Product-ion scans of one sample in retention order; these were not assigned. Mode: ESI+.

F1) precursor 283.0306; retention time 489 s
61.6404|0.02; 133.6564|0.03; 219.9054|0.07; 266.9984|0.11; 268.9779|1.00

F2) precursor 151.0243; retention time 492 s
71.0023|0.30; 72.9049|0.35; 73.0473|0.35; 75.0266|0.31; 77.8806|0.35;
81.0704|0.69; 95.0861|0.45; 100.0247|0.32; 105.0706|0.54; 109.0657|0.64;
128.0198|0.54; 151.0245|1.00

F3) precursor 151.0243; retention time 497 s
67.0550|0.22; 95.0862|0.38; 128.0195|0.42; 151.0246|1.00

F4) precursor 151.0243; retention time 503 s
53.8920|0.26; 73.0474|0.24; 81.0704|0.41; 95.0863|0.45; 109.0658|0.36;
128.0193|0.47; 151.0249|1.00

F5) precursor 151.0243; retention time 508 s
93.0550|0.25; 95.0863|0.45; 107.0861|0.93; 109.0655|0.35; 109.1017|0.24;
128.0198|0.25; 133.0665|0.23; 151.0244|1.00

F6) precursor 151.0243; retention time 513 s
75.0270|0.19; 105.0699|0.21; 107.0862|0.27; 109.0654|0.47; 151.0244|1.00

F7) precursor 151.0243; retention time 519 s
81.0704|0.23; 95.0863|0.34; 100.0244|0.28; 105.0702|0.30; 107.0852|0.29;
109.0650|0.40; 151.0240|1.00

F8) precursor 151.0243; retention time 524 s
57.9595|0.26; 95.0860|0.51; 109.0651|0.44; 128.0195|0.44; 139.9070|0.28;
146.0300|0.42; 151.0242|1.00

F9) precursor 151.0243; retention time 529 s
79.0249|0.31; 95.0495|0.34; 109.0649|0.48; 151.0241|1.00

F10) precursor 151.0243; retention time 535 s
95.0500|0.25; 105.0702|0.38; 109.0651|0.33; 109.1016|0.46; 123.0802|0.36;
127.0444|0.22; 151.0244|1.00

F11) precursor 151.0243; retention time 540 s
67.0550|0.22; 91.0572|0.21; 95.0856|0.23; 109.0652|0.34; 128.0193|0.24;
144.1633|0.21; 151.0249|1.00

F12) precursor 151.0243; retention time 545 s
61.0718|0.29; 73.0473|0.30; 81.0703|0.39; 83.0980|0.26; 86.0621|0.27;
95.0857|0.60; 109.0651|0.48; 109.1010|0.32; 128.0194|0.52; 148.8430|0.31;
151.0239|1.00

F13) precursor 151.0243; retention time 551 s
67.0549|0.31; 75.8754|0.23; 81.0707|0.48; 93.0549|0.32; 95.0859|0.52;
109.0653|0.27; 109.1012|0.28; 123.0805|0.39; 151.0249|1.00

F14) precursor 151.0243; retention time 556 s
67.0547|0.33; 75.0444|0.32; 81.0704|0.77; 95.0858|0.83; 107.0857|0.62;
109.0647|0.50; 109.1016|0.34; 128.0192|0.50; 133.1018|0.32; 142.0741|0.31;
151.0246|1.00

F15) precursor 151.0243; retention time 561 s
67.0551|0.27; 81.0706|0.45; 95.0100|0.29; 95.0495|0.30; 95.0858|0.65;
100.0240|0.38; 105.0700|0.46; 109.0650|0.55; 109.1018|0.50; 128.0192|0.89;
151.0245|1.00

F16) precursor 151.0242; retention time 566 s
81.0705|0.42; 95.0490|0.31; 95.0858|0.54; 109.0649|0.43; 109.1013|0.41;
123.0815|0.28; 133.1026|0.23; 151.0246|1.00

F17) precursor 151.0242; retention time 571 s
67.0550|0.31; 81.0704|0.42; 82.8946|0.26; 90.9951|0.27; 109.0652|0.63;
109.1010|0.31; 128.0193|0.69; 146.0298|0.31; 151.0245|1.00

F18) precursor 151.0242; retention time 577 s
81.0707|0.36; 95.0858|0.30; 100.0243|0.27; 109.0650|0.32; 109.1016|0.23;
123.0808|0.29; 123.1174|0.19; 128.0196|0.29; 151.0241|1.00

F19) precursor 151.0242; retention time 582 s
81.0707|0.35; 93.0708|0.33; 95.0862|0.61; 109.0651|0.46; 123.1171|0.33;
128.0198|0.32; 151.0245|1.00

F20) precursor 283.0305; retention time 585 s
112.3971|0.04; 123.2261|0.05; 168.6887|0.04; 179.6211|0.04; 185.7330|0.04;
195.5092|0.04; 219.8961|0.08; 266.9995|0.15; 268.9778|1.00

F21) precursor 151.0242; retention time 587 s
81.0702|0.38; 93.0704|0.30; 95.0860|0.50; 99.0021|0.24; 109.0653|0.42;
116.9894|0.24; 123.1164|0.21; 128.0195|0.36; 151.0244|1.00

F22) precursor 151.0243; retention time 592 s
62.0572|0.20; 75.0439|0.25; 81.0706|0.33; 95.0859|0.46; 105.0704|0.33;
109.0652|0.41; 109.1020|0.30; 123.0805|0.30; 128.0199|0.40; 151.0233|1.00

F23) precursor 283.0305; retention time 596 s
95.0845|0.04; 117.9881|0.04; 167.9066|0.04; 187.8918|0.04; 219.8997|0.09;
266.9993|0.11; 268.9778|1.00

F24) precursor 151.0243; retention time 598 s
59.0611|0.18; 67.0550|0.23; 81.0705|0.19; 93.0703|0.22; 95.0860|0.41;
105.0698|0.21; 109.0649|0.28; 151.0237|1.00

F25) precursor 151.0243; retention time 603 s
57.0524|0.20; 81.0703|0.34; 95.0857|0.29; 105.0710|0.33; 109.0648|0.30;
109.1017|0.20; 123.0810|0.24; 133.1006|0.26; 151.0246|1.00

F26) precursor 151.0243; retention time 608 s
80.9465|0.22; 81.0704|0.30; 93.0710|0.24; 95.0491|0.23; 95.0862|0.45;
109.0659|0.31; 109.1016|0.30; 128.0194|0.43; 133.1008|0.23; 151.0246|1.00

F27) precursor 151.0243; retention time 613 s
67.0550|0.39; 81.0701|0.36; 95.0861|0.41; 107.0860|0.35; 109.1015|0.41;
111.0219|0.28; 128.0197|0.61; 151.0246|1.00

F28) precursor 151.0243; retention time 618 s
81.0705|0.77; 95.0861|0.48; 100.0249|0.28; 105.0701|0.28; 123.0448|0.26;
128.0196|0.32; 151.0250|1.00

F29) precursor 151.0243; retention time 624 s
57.9937|0.22; 63.9336|0.24; 95.0859|0.36; 107.0505|0.24; 109.0655|0.47;
118.0352|0.24; 123.0809|0.36; 128.0195|0.35; 151.0243|1.00

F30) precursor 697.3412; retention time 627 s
111.9548|0.04; 164.1588|0.04; 172.8803|0.04; 255.1465|0.05; 303.3320|0.11;
352.1045|0.04; 380.9417|0.05; 529.3491|0.05; 535.2884|0.35; 697.3412|1.00

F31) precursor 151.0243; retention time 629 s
50.0778|0.35; 63.0568|0.33; 67.0552|0.54; 81.0709|0.40; 82.0144|0.36;
95.0860|0.70; 105.0702|0.42; 107.0851|0.45; 109.0652|0.68; 109.1018|0.42;
123.0801|0.64; 133.1019|0.39; 151.0245|1.00

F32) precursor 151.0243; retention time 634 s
55.0184|0.28; 95.0860|0.69; 109.0653|0.57; 109.1023|0.36; 123.0806|0.35;
128.0192|0.46; 128.9059|0.29; 151.0249|1.00

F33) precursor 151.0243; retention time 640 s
60.9819|0.27; 67.0550|0.37; 81.0704|0.58; 82.0146|0.34; 95.0496|0.34;
95.0859|0.69; 109.0653|0.58; 109.1017|0.33; 123.0810|0.43; 128.0191|0.56;
151.0245|1.00

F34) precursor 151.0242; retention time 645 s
81.0704|0.45; 95.0495|0.39; 95.0858|0.80; 100.0247|0.66; 105.0042|0.36;
109.0651|0.48; 128.0192|0.91; 151.0241|1.00

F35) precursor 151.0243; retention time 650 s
67.0547|0.28; 68.9434|0.22; 81.0703|0.43; 95.0858|0.35; 105.0703|0.35;
109.0652|0.47; 109.1022|0.30; 123.0805|0.41; 128.0197|0.50; 151.0245|1.00

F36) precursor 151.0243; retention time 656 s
81.0705|0.54; 93.0704|0.27; 95.0861|0.49; 109.0650|0.42; 109.1017|0.29;
123.0809|0.29; 128.0199|0.48; 131.0279|0.27; 151.0245|1.00

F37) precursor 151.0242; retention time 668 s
81.0706|0.77; 95.0860|0.86; 100.0251|0.56; 105.0700|0.48; 109.0655|0.61;
109.1017|0.68; 123.0810|0.65; 128.0195|0.76; 151.0241|1.00

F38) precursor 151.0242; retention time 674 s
67.0552|0.37; 81.0703|0.61; 95.0862|0.99; 100.0250|0.40; 107.0862|0.49;
109.0651|0.63; 123.0812|0.44; 128.0195|0.84; 146.0298|0.41; 148.9771|0.45;
151.0244|1.00

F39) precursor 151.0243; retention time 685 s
51.0465|0.22; 81.0702|0.44; 90.9113|0.24; 95.0858|0.56; 105.0698|0.29;
109.0078|0.24; 109.0649|0.59; 109.1013|0.36; 123.0802|0.27; 128.0199|0.57;
151.0244|1.00

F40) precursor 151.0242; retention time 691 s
59.8920|0.40; 68.9827|0.41; 81.0705|1.00; 95.0860|0.97; 105.0701|0.49;
107.0860|0.34; 109.0651|0.67; 109.1015|0.43; 123.0801|0.67; 128.0195|0.89;
151.0242|0.93

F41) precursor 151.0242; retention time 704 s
55.0182|0.30; 81.0704|0.81; 95.0859|0.97; 100.0245|0.42; 105.0700|0.40;
109.0651|0.58; 109.1014|0.53; 128.0193|0.81; 151.0250|1.00

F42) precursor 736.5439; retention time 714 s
57.0707|0.14; 74.0971|1.00; 112.1455|0.05; 143.0612|0.04; 149.9904|0.05;
151.9257|0.04; 376.2371|0.04; 439.1999|0.06; 495.2626|0.12; 551.3234|0.06;
638.7681|0.04; 647.8956|0.04

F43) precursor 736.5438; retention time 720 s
57.0707|0.13; 74.0970|1.00; 97.8908|0.04; 113.0084|0.04; 303.3207|0.05;
495.2636|0.09; 611.3840|0.05

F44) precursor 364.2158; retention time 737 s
84.9602|0.16; 318.2097|0.29; 334.2052|0.10; 336.2210|1.00; 364.2148|0.11

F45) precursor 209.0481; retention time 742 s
95.0858|0.40; 192.9821|0.31; 209.0480|1.00

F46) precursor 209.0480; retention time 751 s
55.0548|0.62; 57.0707|0.28; 67.0546|0.42; 69.0704|0.96; 81.0702|0.71;
83.0497|0.47; 83.0859|0.62; 93.0703|0.95; 95.0857|0.94; 97.0653|0.43;
97.1015|0.42; 107.0858|0.47; 109.1015|0.31; 111.0806|0.34; 111.1167|0.29;
121.1010|0.52; 135.1166|1.00; 149.1318|0.33; 177.1269|0.53; 203.9374|0.36;
207.0338|0.28; 209.0479|0.77

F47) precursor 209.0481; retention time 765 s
81.0706|0.99; 95.0862|0.59; 121.1018|0.61; 135.1173|0.80; 203.9381|0.46;
209.0469|1.00

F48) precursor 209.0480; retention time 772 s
51.9105|0.46; 69.0707|0.55; 81.0703|0.65; 95.0858|0.62; 108.0974|0.48;
170.9928|0.49; 209.0475|1.00

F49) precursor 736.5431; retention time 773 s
57.0707|0.12; 74.0970|1.00; 93.0108|0.03; 105.8994|0.03; 138.0116|0.03;
158.1453|0.03; 217.0932|0.17; 237.7337|0.03; 303.3380|0.06; 383.1412|0.04;
439.2028|0.06; 488.9571|0.03; 495.2642|0.10; 551.3244|0.04; 607.3885|0.04

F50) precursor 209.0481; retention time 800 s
83.0497|0.49; 209.0480|1.00

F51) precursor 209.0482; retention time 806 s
50.0724|0.32; 209.0480|1.00

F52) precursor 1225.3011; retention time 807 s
91.0579|0.10; 136.1408|0.04; 167.0555|0.06; 225.0438|0.05; 226.0458|0.03;
285.0111|0.08; 286.0119|0.07; 287.0086|0.07; 299.0632|0.07; 300.0625|0.05;
301.0603|0.07; 302.0599|0.02; 303.3373|0.04; 355.0720|0.08; 356.0734|0.06;
357.0688|0.05; 358.0697|0.03; 359.0280|0.06; 360.0293|0.05; 361.0278|0.08;
362.0262|0.03; 1225.3010|1.00

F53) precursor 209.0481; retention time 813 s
207.0319|0.59; 209.0483|1.00

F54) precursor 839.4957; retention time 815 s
59.9279|0.04; 142.1330|0.04; 196.2494|0.04; 217.2070|0.26; 301.2101|0.05;
303.3172|0.07; 303.3505|0.04; 313.2736|0.10; 375.2487|0.16; 613.4804|1.00

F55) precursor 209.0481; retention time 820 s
68.1019|0.71; 76.8999|0.77; 79.9869|0.68; 120.0624|0.70; 135.1162|0.66;
152.8854|0.75; 209.0481|1.00

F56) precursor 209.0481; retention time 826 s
209.0120|1.00; 209.0474|0.94; 209.1306|0.31; 209.1522|0.50

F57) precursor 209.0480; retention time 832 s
97.0058|0.40; 209.0473|1.00

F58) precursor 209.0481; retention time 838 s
67.0776|0.47; 112.0308|0.51; 127.9717|0.48; 209.0473|1.00

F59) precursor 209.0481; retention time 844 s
73.0472|0.37; 192.9820|0.43; 209.0480|1.00

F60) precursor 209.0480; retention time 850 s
101.9305|0.58; 209.0464|1.00

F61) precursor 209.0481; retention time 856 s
62.8910|0.43; 209.0469|1.00

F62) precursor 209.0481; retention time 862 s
51.9650|0.36; 209.0471|1.00

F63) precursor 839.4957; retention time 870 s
84.9997|0.06; 142.0704|0.06; 178.9072|0.06; 184.2033|0.06; 217.1897|0.17;
217.2161|0.20; 237.8900|0.08; 301.2112|0.07; 303.3212|0.10; 313.2727|0.10;
375.2486|0.10; 453.1433|0.06; 613.4818|1.00

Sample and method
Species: Oscillatoria acuminata PCC 6304
Acquired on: Q Exactive HF
Preparation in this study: Supernatant SPE or methanol-water (4:1) cell pellet extraction; Kinetex C18 micro-flow column, positive ESI, data-dependent MS/MS on Q Exactive HF.
Sample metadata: extract: methanol-water (4:1); method: C18 reverse phase, positive ESI, Q Exactive HF; material: cell pellet
Study: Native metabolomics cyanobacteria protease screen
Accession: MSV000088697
